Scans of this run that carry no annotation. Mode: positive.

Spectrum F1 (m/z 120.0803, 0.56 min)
++++ (> 50 %): 120.0788
+++ (15–50 %): 103.0537
++ (4–15 %): 91.0531 93.0729 106.0306

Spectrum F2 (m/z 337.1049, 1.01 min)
++++ (> 50 %): 337.1066
++ (4–15 %): 84.0798 150.8616 166.0862 205.0373 206.0320 209.0965 221.0834 226.0490 258.0382 259.1094 274.0430 278.1279 290.0082 300.9223 310.9469 317.2132
+ (≤ 4 %): 136.0735 222.0028 251.0391 279.0324 318.1378

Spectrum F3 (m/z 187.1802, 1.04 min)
++++ (> 50 %): 187.1820
+++ (15–50 %): 170.1532 181.0134
++ (4–15 %): 107.9631 111.0771 123.0782 132.0994 136.9538 138.0535 149.9847 155.0357 169.0889 169.1538 174.0455
+ (≤ 4 %): 153.0107

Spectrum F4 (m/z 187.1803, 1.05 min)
++++ (> 50 %): 187.1781
++ (4–15 %): 84.9574 86.0928 116.9859 128.9498 140.1420 143.9970 159.1027 161.0285 165.0330 165.1282 170.1527 171.0981 171.1593 181.0294 181.9496
+ (≤ 4 %): 150.9515

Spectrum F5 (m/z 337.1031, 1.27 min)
++++ (> 50 %): 337.1078
++ (4–15 %): 84.0444 107.0871 122.0594 158.0844 173.0268 175.1361 193.0990 243.0436 246.0372 252.0043 256.0543 298.0085 317.0363 331.2198 334.0606 335.1807 335.2127

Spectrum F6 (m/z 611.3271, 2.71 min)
++++ (> 50 %): 611.3281
+++ (15–50 %): 89.0590 133.0840 177.1101 608.3171 608.8146
++ (4–15 %): 83.0865 126.0989 131.0755 175.0952 196.1274 199.0986 205.1089 218.0889 219.1183 223.0940 347.1358 360.1798 388.1700 393.2390 461.2142 609.3146

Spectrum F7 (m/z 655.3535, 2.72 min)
++++ (> 50 %): 655.3515
+++ (15–50 %): 89.0619 133.0849 652.3397
++ (4–15 %): 87.0436 136.0771 177.1101 207.9827 221.1093 243.1340 297.1155 331.1956 345.1769 437.2461 477.1485 516.0987 525.2935 610.6219 651.8740 652.8387 653.3651 653.8129

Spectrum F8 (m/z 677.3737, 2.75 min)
++++ (> 50 %): 677.3641
+++ (15–50 %): 89.0614 133.0875 149.0849 172.0701 327.2062 674.8519
++ (4–15 %): 87.0423 134.0933 177.1111 246.1034 284.1886 287.1421 294.0868 299.1117 334.1511 349.1832 375.2153 394.2085 408.2435 674.3239 674.3618

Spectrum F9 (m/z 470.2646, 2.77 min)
++++ (> 50 %): 470.2649
++ (4–15 %): 345.1799
+ (≤ 4 %): 166.0856 177.1057 180.0982 194.0771 197.1072 201.1198 210.1170 211.1257 212.1297 271.1436 272.1497 273.1662 285.1629 344.1757 346.1844 393.1894 447.0977 459.1991 468.2503 468.3030

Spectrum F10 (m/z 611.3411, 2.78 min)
++++ (> 50 %): 343.1709 344.1710 468.2457 593.3414 611.3497
+++ (15–50 %): 89.0589 211.1268 213.0991 225.1400 285.1555 301.1548 329.1480 335.1985 469.2522 470.2648 594.3324
++ (4–15 %): 170.0892 197.1018 261.1229 283.1436 299.1754 467.2363

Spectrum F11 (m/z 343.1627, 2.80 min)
++++ (> 50 %): 343.1620
++ (4–15 %): 108.0793 145.0993 159.1166 167.0723 169.0946 181.0839 209.1069 237.1640 245.1269 259.1273 260.1147 263.1306 266.1012 269.1134 281.1458 297.1373 298.2567 314.6645 315.1641 324.1025 341.1322

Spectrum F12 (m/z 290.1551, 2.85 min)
++++ (> 50 %): 246.1289 290.1539
+++ (15–50 %): 251.1289
++ (4–15 %): 79.0574 120.0900 123.1136 141.0317 144.0881 149.0535 163.0283 169.0910 185.0562 201.1426 228.0985 229.0938 229.1386 244.0922 245.0842 247.1205 258.1289 266.1012 272.9962

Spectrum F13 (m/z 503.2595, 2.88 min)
++++ (> 50 %): 503.2655
++ (4–15 %): 114.0497 121.1010 123.0536 127.0654 138.0823 139.1060 160.0995 161.1343 174.0795 205.0954 255.1165 259.0346 281.1287 285.1115 289.1555 307.1552 382.0815 384.1476 414.2849 415.0939 473.2456

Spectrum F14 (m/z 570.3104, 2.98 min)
++++ (> 50 %): 570.3160
+++ (15–50 %): 121.0654 126.0876 161.1315 165.0969 180.0870 255.2100 299.1390 353.1737 394.3172 412.3289 510.3065
++ (4–15 %): 98.1028 150.1765 273.2130 281.1246 295.1541 350.6762 365.2966 377.2640 383.2929 395.3099

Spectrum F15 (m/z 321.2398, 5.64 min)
++++ (> 50 %): 321.2418
++ (4–15 %): 155.0322

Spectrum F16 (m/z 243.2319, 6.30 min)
++++ (> 50 %): 243.2330
+++ (15–50 %): 171.0162 205.1949
++ (4–15 %): 79.0507 83.0835 85.1046 100.9781 111.0787 125.1359 143.9990 158.0119 175.0763 175.9997 194.9933 196.9895 204.0096 209.1243 210.2027 221.0303

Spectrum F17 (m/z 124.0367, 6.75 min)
++++ (> 50 %): 124.0850
+++ (15–50 %): 124.0361

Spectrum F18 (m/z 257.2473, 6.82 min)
++++ (> 50 %): 257.2503
+++ (15–50 %): 89.0592
++ (4–15 %): 85.1019 143.0973 177.1501 187.1690 201.1574 210.8844 213.2149 219.2116 226.1082 238.1858

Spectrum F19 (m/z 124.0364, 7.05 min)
++++ (> 50 %): 124.0376
+++ (15–50 %): 106.0633
++ (4–15 %): 83.0559

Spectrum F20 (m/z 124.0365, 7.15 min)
++++ (> 50 %): 124.0365 124.0868
+++ (15–50 %): 123.0861
++ (4–15 %): 124.0564

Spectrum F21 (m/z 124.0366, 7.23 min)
++++ (> 50 %): 124.0373
+++ (15–50 %): 97.0119 101.0071
++ (4–15 %): 80.0456 102.9571

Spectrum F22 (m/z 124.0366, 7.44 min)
++++ (> 50 %): 124.0365
+++ (15–50 %): 83.0614 107.0629

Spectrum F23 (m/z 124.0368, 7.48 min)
++++ (> 50 %): 124.0373
+++ (15–50 %): 98.0107
++ (4–15 %): 95.0336 106.0546

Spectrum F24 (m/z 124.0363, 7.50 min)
++++ (> 50 %): 124.0372
++ (4–15 %): 83.0596

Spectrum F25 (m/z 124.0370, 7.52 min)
++++ (> 50 %): 124.0376
+++ (15–50 %): 83.0628

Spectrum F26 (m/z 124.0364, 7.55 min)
++++ (> 50 %): 99.0044 107.0128 124.0359
+++ (15–50 %): 89.0900 89.1035 98.0025

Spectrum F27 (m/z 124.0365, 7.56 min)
++++ (> 50 %): 124.0874
+++ (15–50 %): 124.0391
++ (4–15 %): 123.0764

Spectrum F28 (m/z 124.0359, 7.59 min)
++++ (> 50 %): 124.0357
+++ (15–50 %): 83.0581

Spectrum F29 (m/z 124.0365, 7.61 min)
++++ (> 50 %): 124.0368
+++ (15–50 %): 83.0635 84.9610
++ (4–15 %): 112.0364

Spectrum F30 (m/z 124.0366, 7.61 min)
++++ (> 50 %): 124.0375
+++ (15–50 %): 108.5175 111.5146

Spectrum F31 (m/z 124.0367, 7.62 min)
++++ (> 50 %): 124.0397
+++ (15–50 %): 83.0595

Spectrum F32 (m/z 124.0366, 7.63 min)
++++ (> 50 %): 124.0405
+++ (15–50 %): 83.0653 106.0680

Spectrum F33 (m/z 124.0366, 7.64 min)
++++ (> 50 %): 124.0375
+++ (15–50 %): 83.0605
++ (4–15 %): 112.0387

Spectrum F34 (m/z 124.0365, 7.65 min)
++++ (> 50 %): 124.0370
++ (4–15 %): 84.0558 115.9655

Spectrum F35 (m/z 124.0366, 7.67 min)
++++ (> 50 %): 124.0864
+++ (15–50 %): 124.0381
++ (4–15 %): 123.0902

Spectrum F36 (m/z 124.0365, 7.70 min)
++++ (> 50 %): 124.0360
+++ (15–50 %): 83.0575

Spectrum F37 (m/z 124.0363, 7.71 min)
++++ (> 50 %): 124.0388
+++ (15–50 %): 83.0589

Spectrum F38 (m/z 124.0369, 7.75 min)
++++ (> 50 %): 124.0868
+++ (15–50 %): 123.0853 124.0369

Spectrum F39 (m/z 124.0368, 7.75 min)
++++ (> 50 %): 124.0866
++ (4–15 %): 122.8351 123.0750 123.0958 123.1569 124.0394

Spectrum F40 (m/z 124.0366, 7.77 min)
++++ (> 50 %): 124.0362
++ (4–15 %): 83.0501

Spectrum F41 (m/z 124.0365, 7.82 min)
++++ (> 50 %): 124.0347
+++ (15–50 %): 96.9292 96.9771

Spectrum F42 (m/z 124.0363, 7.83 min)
++++ (> 50 %): 124.0348
+++ (15–50 %): 83.0538 106.0274 112.0386

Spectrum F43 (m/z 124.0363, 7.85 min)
++++ (> 50 %): 83.0608 124.0389

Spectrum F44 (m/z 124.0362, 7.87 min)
++++ (> 50 %): 124.0337
+++ (15–50 %): 83.0604

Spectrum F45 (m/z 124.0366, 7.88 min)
++++ (> 50 %): 124.0376
+++ (15–50 %): 80.0524

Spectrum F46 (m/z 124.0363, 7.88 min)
++++ (> 50 %): 124.0353
+++ (15–50 %): 83.0600

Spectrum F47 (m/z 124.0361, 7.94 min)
++++ (> 50 %): 124.0364
+++ (15–50 %): 83.0613

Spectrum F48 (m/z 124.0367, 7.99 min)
++++ (> 50 %): 83.0645 124.0384

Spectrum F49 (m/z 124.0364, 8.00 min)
++++ (> 50 %): 124.0403
+++ (15–50 %): 80.0073 107.0683 112.0401

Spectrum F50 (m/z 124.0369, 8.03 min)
++++ (> 50 %): 95.0715 106.0167 124.0377
+++ (15–50 %): 97.0638 106.0417

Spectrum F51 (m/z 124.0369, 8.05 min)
++++ (> 50 %): 124.0377
++ (4–15 %): 95.0809

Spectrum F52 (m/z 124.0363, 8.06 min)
++++ (> 50 %): 124.0377
++ (4–15 %): 85.0291

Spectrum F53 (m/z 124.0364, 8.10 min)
++++ (> 50 %): 124.0854
+++ (15–50 %): 123.0913 124.0363
++ (4–15 %): 124.0556

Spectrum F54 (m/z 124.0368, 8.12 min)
++++ (> 50 %): 124.0858
++ (4–15 %): 123.0935 123.9581 124.0336

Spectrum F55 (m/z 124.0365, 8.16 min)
++++ (> 50 %): 124.0346
+++ (15–50 %): 79.0532

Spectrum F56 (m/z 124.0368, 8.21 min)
++++ (> 50 %): 124.0366
+++ (15–50 %): 83.0634

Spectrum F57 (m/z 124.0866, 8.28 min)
++++ (> 50 %): 124.0875
+ (≤ 4 %): 84.0440

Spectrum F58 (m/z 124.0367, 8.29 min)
++++ (> 50 %): 124.0372
+++ (15–50 %): 83.0600 84.0432

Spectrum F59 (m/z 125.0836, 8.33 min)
++++ (> 50 %): 125.0858
+++ (15–50 %): 84.0439
++ (4–15 %): 83.0566

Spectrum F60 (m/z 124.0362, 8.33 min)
++++ (> 50 %): 83.0619 95.0611 124.0346

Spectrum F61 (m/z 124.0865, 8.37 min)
++++ (> 50 %): 124.0855
+++ (15–50 %): 124.0382
++ (4–15 %): 123.0690 123.0865

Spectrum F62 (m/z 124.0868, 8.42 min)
++++ (> 50 %): 124.0868
+ (≤ 4 %): 106.0679

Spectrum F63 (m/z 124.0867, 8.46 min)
++++ (> 50 %): 124.0850
+ (≤ 4 %): 84.0502

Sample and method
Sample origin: Homo sapiens
MS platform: maXis
Sample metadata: clinical group: healthy; extract: methanol-water (1:1); material: feces; method: reverse phase C18, ESI positive, maXis II
Title: twin study
